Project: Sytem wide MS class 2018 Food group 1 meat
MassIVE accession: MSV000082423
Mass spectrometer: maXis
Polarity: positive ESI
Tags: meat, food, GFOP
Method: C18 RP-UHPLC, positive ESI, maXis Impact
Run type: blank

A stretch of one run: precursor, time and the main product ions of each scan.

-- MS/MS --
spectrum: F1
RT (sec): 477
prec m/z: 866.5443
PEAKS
866.5447  1423
810.5880  1119
809.5865  4868
808.5816  10000
750.5170  1533
749.5109  3694
626.5214  1102
625.5189  2756
605.5435  498
604.5315  482
603.5323  1141
146.9806  5371
86.0972  554

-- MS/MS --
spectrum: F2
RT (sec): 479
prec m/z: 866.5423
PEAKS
866.5418  838
810.5911  1218
809.5872  5278
808.5835  10000
751.5182  468
750.5151  1838
749.5094  3184
626.5239  1316
625.5155  3218
604.5345  1030
603.5355  1119
465.2379  483
146.9811  2844

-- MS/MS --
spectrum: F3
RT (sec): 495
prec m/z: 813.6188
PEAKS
811.5969  616
810.5919  2274
809.5845  632
757.5107  451
751.5210  985
750.5129  721
627.5279  1024
626.5219  821
605.5445  654
207.9980  1462
185.0755  732
184.0729  10000
146.9817  2010

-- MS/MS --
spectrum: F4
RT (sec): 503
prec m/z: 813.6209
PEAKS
811.5994  1165
810.5933  2365
809.5858  632
757.5140  712
751.5132  1104
750.5153  554
627.5271  1473
626.5204  835
605.5437  425
604.5383  467
207.9978  1094
185.0759  701
184.0730  10000
146.9805  1768

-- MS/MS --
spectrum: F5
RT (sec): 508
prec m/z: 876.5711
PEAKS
810.5778  818
809.5867  5049
808.5833  10000
751.5093  538
750.5140  1776
749.5114  3489
626.5202  1315
625.5239  1497
604.5453  825
502.3283  706
146.9828  2539

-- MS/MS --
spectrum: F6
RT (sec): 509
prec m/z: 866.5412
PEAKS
866.5391  1780
810.5899  1678
809.5876  6079
808.5849  10000
782.5714  456
750.5080  1716
749.5079  3818
626.5200  1180
625.5173  3411
605.5502  622
604.5372  584
603.5339  793
146.9816  5024

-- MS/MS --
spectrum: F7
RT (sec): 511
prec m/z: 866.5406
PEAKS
866.5459  1365
810.5921  2102
809.5848  5732
808.5833  10000
750.5118  2512
749.5095  3906
626.5226  955
625.5157  3643
605.5468  574
604.5393  908
603.5369  1100
146.9809  3167
86.0982  509

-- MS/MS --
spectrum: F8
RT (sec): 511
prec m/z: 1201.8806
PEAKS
811.5857  460
810.5878  1726
809.5850  5415
808.5823  10000
787.6105  538
786.6110  936
784.5709  465
782.5693  768
750.5121  1132
749.5096  3508
625.5100  1239
603.5358  476
184.0746  852
146.9788  1261

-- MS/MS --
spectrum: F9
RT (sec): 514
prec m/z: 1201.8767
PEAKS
811.5874  670
810.5919  1841
809.5875  6021
808.5853  10000
787.5999  467
783.5664  659
782.5707  1099
751.5153  439
750.5074  1099
749.5122  3171
723.4964  445
627.5227  450
625.5083  1395
603.5386  681
184.0733  1962
164.9923  423
146.9804  1159

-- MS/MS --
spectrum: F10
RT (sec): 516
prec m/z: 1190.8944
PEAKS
810.5842  1758
809.5846  5698
808.5831  10000
788.6005  486
787.6073  1620
786.5999  3767
783.5735  2244
782.5644  2388
750.5132  1752
749.5040  2489
723.5070  834
626.5267  702
625.5242  1602
604.5349  504
603.5315  648
185.0723  624
184.0722  7588
146.9804  1884

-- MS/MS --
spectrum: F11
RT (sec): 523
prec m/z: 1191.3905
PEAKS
816.5977  810
811.5912  514
810.5908  2380
809.5865  5728
808.5837  10000
788.6148  538
787.6059  2581
786.6003  4092
783.5711  2054
782.5695  3240
751.5128  483
750.5153  1631
749.5110  2568
723.4924  761
626.5187  550
625.5181  1354
603.5404  622
599.5054  640
184.0725  9365
146.9801  1655

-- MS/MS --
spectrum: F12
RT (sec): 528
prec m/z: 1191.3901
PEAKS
810.5857  1002
809.5855  4929
808.5839  10000
788.6135  796
787.6111  1610
786.6010  3184
783.5668  1093
782.5706  2383
750.5152  1171
749.5092  2644
723.4891  613
626.5164  732
625.5137  1157
603.5372  498
185.0754  498
184.0728  6558
146.9813  1412

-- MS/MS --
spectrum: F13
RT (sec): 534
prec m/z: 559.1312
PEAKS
559.1317  10000
357.0699  407

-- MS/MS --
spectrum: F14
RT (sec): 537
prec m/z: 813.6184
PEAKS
811.5954  1010
810.5930  2986
809.5895  891
757.5167  788
752.5228  436
751.5162  1287
750.5110  732
627.5244  1151
626.5223  1014
605.5470  778
604.5378  613
207.9984  941
185.0765  654
184.0726  10000
146.9807  2507

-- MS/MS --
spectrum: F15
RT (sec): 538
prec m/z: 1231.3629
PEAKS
810.5873  907
809.5835  4099
808.5840  10000
783.5612  511
782.5710  1724
750.5118  1060
749.5112  2649
625.5198  1558
184.0707  594
146.9817  760

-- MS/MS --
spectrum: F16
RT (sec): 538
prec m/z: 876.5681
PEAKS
810.5836  1279
809.5849  5605
808.5829  10000
808.5025  425
750.5142  1833
749.5125  2988
626.5161  730
625.5151  1713
604.5393  417
603.5312  790
146.9807  3025
86.0972  509

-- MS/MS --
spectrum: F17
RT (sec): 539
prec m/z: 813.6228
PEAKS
811.5957  939
810.5935  2927
809.5862  1061
757.5148  1342
751.5136  1323
750.5120  925
627.5233  1361
626.5218  1152
605.5436  728
604.5438  616
207.9974  858
185.0759  743
184.0728  10000
146.9815  2937
124.9988  413

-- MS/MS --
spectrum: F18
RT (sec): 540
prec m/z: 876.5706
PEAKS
811.5960  447
810.6002  1085
809.5871  7729
808.5838  10000
751.5075  509
750.5121  1940
749.5090  4058
626.5245  1235
625.5157  2428
604.5460  731
603.5295  1276
506.3579  406
502.3249  551
246.0841  483
184.0621  494
146.9821  3369
86.0959  571

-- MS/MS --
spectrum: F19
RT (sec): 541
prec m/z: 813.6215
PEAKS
811.5970  828
810.5945  3154
809.5857  1044
757.5174  873
752.5217  438
751.5174  1740
750.5127  1005
627.5256  1244
626.5231  1056
605.5422  999
604.5366  754
207.9974  1080
185.0746  609
184.0726  10000
146.9812  2861

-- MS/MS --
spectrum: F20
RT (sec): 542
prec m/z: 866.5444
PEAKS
866.5431  1056
810.5932  1240
809.5864  5518
808.5817  10000
782.5686  475
750.5155  1592
749.5093  3142
627.5256  434
626.5215  1260
625.5186  1750
605.5425  475
604.5432  898
603.5398  1571
146.9814  3384

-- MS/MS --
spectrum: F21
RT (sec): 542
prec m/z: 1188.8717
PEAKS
810.5919  802
809.5853  5493
808.5844  10000
788.6110  467
787.6052  1400
786.6069  2908
783.5715  1489
782.5702  2832
751.5286  424
750.5176  1158
749.5110  2334
723.5107  416
626.5176  773
625.5160  1945
603.5452  463
185.0775  497
184.0733  7769
146.9812  2041

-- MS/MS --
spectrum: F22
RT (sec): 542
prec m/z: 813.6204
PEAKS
811.5991  1115
810.5910  2922
809.5869  1102
757.5159  1095
752.5244  485
751.5150  1981
750.5089  934
627.5231  1572
626.5208  1271
605.5412  930
604.5377  524
207.9968  713
185.0757  708
184.0727  10000
146.9816  3071

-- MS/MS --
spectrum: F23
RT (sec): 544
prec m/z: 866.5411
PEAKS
810.5952  1398
809.5846  6519
808.5821  10000
751.5194  524
750.5126  1378
749.5060  3157
626.5248  961
625.5208  1571
605.5527  442
604.5420  453
603.5359  1240
146.9805  1576

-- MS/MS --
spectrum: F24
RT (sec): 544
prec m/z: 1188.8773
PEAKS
810.5870  1202
809.5876  4631
808.5803  10000
788.6103  402
787.6023  887
786.6013  3540
783.5746  950
782.5724  1932
750.5179  975
749.5117  2013
724.4973  570
723.4894  814
625.5168  1285
603.5453  479
184.0726  7744
146.9806  1388

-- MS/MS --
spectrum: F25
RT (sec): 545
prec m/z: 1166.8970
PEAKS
810.5847  1373
809.5871  5718
808.5832  10000
787.6010  485
786.5956  637
782.5620  524
760.5865  493
751.5264  532
750.5148  1428
749.5129  1847
723.4958  423
625.5167  986
184.0731  3501
146.9830  1432
86.0984  493

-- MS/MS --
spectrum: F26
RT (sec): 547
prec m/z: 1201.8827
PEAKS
810.5853  1073
809.5852  4570
808.5832  10000
782.5665  493
750.5110  778
749.5082  2009
626.5255  579
625.5145  1229
184.0736  677
146.9813  818

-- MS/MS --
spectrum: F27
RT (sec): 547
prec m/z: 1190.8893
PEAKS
810.5910  761
809.5870  4666
808.5831  10000
787.6039  1597
786.6010  3262
783.5701  1268
782.5650  2097
750.5150  1068
749.5101  2458
723.4957  720
626.5162  590
625.5183  1296
185.0753  458
184.0735  6885
146.9808  1891

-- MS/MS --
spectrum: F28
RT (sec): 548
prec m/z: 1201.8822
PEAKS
810.5995  1464
809.5880  4890
808.5844  10000
782.5686  457
750.5082  1066
749.5109  3000
626.5228  902
625.5170  1780
603.5353  425
184.0726  1041
146.9818  1346

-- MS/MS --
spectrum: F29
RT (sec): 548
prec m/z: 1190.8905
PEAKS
810.5947  1519
809.5861  4902
808.5839  10000
788.6113  432
787.6062  1509
786.6013  2477
784.5724  490
783.5723  1455
782.5679  2922
750.5156  1198
749.5125  1898
724.5041  407
723.4927  732
626.5243  636
625.5167  1848
603.5364  579
599.4937  464
185.0759  457
184.0731  8154
146.9809  1605

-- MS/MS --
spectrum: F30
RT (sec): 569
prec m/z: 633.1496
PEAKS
633.1512  10000

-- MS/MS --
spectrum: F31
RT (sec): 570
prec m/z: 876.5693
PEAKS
816.5793  440
810.5862  1754
809.5849  7329
808.5840  10000
757.5035  668
751.5217  523
750.5119  1729
749.5106  3462
626.5244  1033
625.5179  2732
603.5292  1021
246.0894  602
146.9811  2006

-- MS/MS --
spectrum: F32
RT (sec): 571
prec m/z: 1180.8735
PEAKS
816.5893  529
810.5829  1855
809.5811  4294
808.5834  10000
787.6057  703
786.5992  1299
783.5667  858
782.5703  1481
768.5883  670
767.5820  1454
766.5745  5093
751.5274  784
750.5131  1246
749.5079  2305
740.5508  569
707.5024  1473
626.5134  1440
625.5160  1454
603.5427  770
184.0723  4106
146.9800  2056

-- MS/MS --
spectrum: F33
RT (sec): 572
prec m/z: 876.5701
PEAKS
810.5927  1234
809.5857  5625
808.5837  10000
757.5082  529
751.5138  503
750.5134  2131
749.5100  3171
740.5590  430
626.5226  1104
625.5185  1964
603.5330  735
246.0873  511
146.9813  2321
86.0957  464

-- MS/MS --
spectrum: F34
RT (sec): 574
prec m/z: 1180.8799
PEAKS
819.6223  544
810.5891  1992
809.5881  5015
808.5844  10000
786.5947  695
783.5730  641
782.5703  813
768.5714  878
767.5816  2090
766.5746  4297
760.5948  463
750.5145  931
749.5586  835
749.5059  1938
740.5541  458
708.5153  598
707.4941  1923
626.5250  560
625.5200  1233
184.0738  2374
146.9817  1055

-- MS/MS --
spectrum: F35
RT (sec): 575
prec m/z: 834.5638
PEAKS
832.5762  490
775.5306  771
774.5323  485
773.5179  471
768.5833  906
767.5752  3975
766.5748  5947
748.4874  416
747.5007  1395
708.5027  1904
707.5014  3074
652.5403  846
651.5378  938
649.5187  564
185.0742  809
184.0726  10000
146.9806  2366

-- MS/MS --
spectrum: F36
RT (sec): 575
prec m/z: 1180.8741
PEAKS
818.6177  553
816.5795  540
810.6068  1075
809.5860  4299
808.5840  10000
783.5681  534
782.5694  1236
768.5803  1105
767.5746  2808
766.5726  5322
750.5046  1646
749.5098  2578
740.5694  534
708.5101  720
707.5005  1627
626.5125  1168
625.5193  1434
184.0726  1342
146.9804  2416

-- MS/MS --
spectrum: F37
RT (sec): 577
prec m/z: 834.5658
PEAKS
832.5941  402
776.5353  434
775.5195  756
768.5781  883
767.5791  3591
766.5744  5864
747.4944  779
708.4974  1980
707.5026  3701
651.5334  798
583.5022  658
561.5267  779
279.2703  476
185.0758  897
184.0722  10000
146.9820  3132
86.0970  490

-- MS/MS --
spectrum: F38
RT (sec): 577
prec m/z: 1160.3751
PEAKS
818.6009  925
809.5923  2515
808.5801  5640
782.5714  942
768.5869  1321
767.5789  4263
766.5744  10000
750.5198  436
749.5109  1705
708.5017  1448
707.4983  2476
625.5245  712
604.5447  465
184.0725  2827
146.9810  2534

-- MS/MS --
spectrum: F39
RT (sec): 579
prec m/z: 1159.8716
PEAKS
819.6024  626
818.6039  917
810.5832  689
809.5851  4097
808.5862  4563
782.5575  487
768.5853  1036
767.5817  4375
766.5743  10000
760.5825  569
750.5192  815
749.5136  1309
744.5960  1106
709.4997  582
708.5086  1366
707.5065  4331
626.5124  506
625.5195  1125
184.0734  4299
146.9783  2035

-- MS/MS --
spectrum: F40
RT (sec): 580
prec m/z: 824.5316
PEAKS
824.5294  673
822.6323  660
821.6332  811
768.5759  709
767.5827  2666
766.5757  4805
761.5205  521
708.5039  1337
707.4997  2563
279.2710  401
184.0731  10000
146.9821  1617

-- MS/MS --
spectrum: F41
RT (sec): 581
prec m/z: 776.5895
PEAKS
774.5346  1857
767.5844  516
766.5745  760
723.5015  505
707.5078  528
603.5309  569
599.4977  789
577.5332  458
185.0780  771
184.0728  10000
146.9808  1433

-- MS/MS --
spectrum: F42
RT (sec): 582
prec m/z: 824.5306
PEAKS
822.6013  1082
821.6151  1858
768.5789  776
767.5768  3533
766.5737  6621
761.5399  912
709.5067  464
708.4989  2146
707.4985  4031
185.0746  1296
184.0730  10000
146.9808  2118

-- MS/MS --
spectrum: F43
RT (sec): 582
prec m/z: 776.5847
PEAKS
774.5378  2394
767.5627  573
766.5703  598
744.5980  767
723.4879  486
708.5139  474
707.5004  1078
625.5139  673
577.5179  530
185.0778  910
184.0723  10000
146.9807  2219
109.0989  536

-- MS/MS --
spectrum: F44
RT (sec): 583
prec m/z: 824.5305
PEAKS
822.6373  1074
822.5905  887
821.6115  1702
820.6107  701
768.5833  892
767.5788  3281
766.5707  6685
761.5405  427
708.5048  1570
707.5020  3208
561.5298  731
185.0758  775
184.0729  10000
146.9808  2183

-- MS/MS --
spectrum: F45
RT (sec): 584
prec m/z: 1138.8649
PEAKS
809.5801  1248
808.5777  2607
768.5770  1292
767.5787  4878
766.5713  10000
749.5107  618
744.5939  693
741.5560  505
740.5578  593
708.5062  1285
707.4984  3767
681.4896  474
184.0725  2058
146.9822  1191
86.0975  505

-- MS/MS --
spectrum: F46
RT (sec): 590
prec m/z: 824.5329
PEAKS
824.5342  825
822.6467  894
820.6097  999
768.5879  1451
767.5804  3799
766.5753  7051
761.5416  552
708.4958  1992
707.4990  5039
561.5132  645
279.2682  610
185.0763  831
184.0719  10000
146.9808  2405

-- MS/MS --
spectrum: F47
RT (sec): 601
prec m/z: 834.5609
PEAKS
832.5726  444
776.5342  459
775.5217  478
774.5352  526
768.5833  1284
767.5728  5381
766.5724  10000
747.4958  679
709.5040  701
708.5027  3071
707.4979  6123
649.5218  448
583.5070  798
562.5333  444
561.5285  802
279.2616  892
184.0722  2720
146.9814  3311
86.0967  500

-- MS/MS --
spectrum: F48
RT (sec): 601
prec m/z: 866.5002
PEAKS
866.4972  5708
809.5847  1161
808.5823  2695
750.5088  462
749.5152  1742
628.2756  761
626.5160  586
625.5142  699
603.5270  485
307.9895  445
306.9832  1139
305.9802  10000
303.9852  733
289.9865  462
242.0182  795
207.9992  468
184.0736  609
146.9828  1251
86.0984  468

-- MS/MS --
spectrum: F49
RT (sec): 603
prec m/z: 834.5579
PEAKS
775.5287  483
774.5421  411
768.5820  1082
767.5733  5601
766.5731  10000
748.4872  615
747.5001  747
709.5045  579
708.5040  3086
707.4960  6240
651.5269  443
649.5120  471
583.5092  467
561.5257  1106
279.2677  775
184.0717  2372
146.9812  3130
86.0962  826

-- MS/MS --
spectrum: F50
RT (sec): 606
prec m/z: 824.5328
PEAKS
824.5333  603
822.6356  667
821.6264  457
768.5804  690
767.5778  2406
766.5724  5884
708.5039  1631
707.4966  3594
583.5079  401
280.2697  439
279.2717  453
185.0772  502
184.0723  10000
146.9808  2328

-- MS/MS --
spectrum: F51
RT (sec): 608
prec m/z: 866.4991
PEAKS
866.4998  5137
809.5865  1610
808.5826  3291
750.5341  550
749.5005  984
629.2811  506
628.2735  424
626.5249  609
625.5156  626
603.5310  468
307.9828  441
306.9832  1812
305.9804  10000
303.9887  539
289.9825  593
184.0710  571
146.9797  1523
